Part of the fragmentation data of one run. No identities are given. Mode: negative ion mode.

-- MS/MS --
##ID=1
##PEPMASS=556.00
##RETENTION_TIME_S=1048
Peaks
556.000 = 999

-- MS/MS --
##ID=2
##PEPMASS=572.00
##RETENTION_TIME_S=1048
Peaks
572.000 = 999

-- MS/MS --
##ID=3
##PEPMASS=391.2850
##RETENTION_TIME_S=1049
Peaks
391.285 = 999

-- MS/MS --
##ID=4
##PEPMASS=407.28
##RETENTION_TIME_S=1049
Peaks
407.280 = 999

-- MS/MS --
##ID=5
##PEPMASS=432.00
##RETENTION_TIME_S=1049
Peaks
432.000 = 999

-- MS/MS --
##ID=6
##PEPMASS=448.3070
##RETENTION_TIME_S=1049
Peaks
448.307 = 999

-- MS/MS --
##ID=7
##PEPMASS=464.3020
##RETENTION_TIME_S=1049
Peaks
464.302 = 999

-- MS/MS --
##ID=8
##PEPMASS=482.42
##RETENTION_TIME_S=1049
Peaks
482.420 = 999

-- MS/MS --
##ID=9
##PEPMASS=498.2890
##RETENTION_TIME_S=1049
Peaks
498.289 = 999

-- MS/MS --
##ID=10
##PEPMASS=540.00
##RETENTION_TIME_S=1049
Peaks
540.000 = 999

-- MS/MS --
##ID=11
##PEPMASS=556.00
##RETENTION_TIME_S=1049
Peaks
556.000 = 999

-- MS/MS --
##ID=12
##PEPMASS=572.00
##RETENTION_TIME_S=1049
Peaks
572.000 = 999

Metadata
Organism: Mus musculus
Instrument: Thermo TSQ Quantiva
Preparation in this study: Bile acids extracted in methanol with recovery spikes; bile, liver and intestine diluted and filtered. UHPLC gradient (33 min) on Thermo TSQ Quantiva, targeted quantification in Skyline against standard curves.
Method: bile acid analysis, targeted LC-MS
Material: Gallbladder
Genotype: liver-specific TCF7L2 DNA-binding domain deletion (Hep-TCF7L2 delta DBD)
Treatment: choline-deficient high-fat diet (CDAHFD) for 8 weeks
Dataset: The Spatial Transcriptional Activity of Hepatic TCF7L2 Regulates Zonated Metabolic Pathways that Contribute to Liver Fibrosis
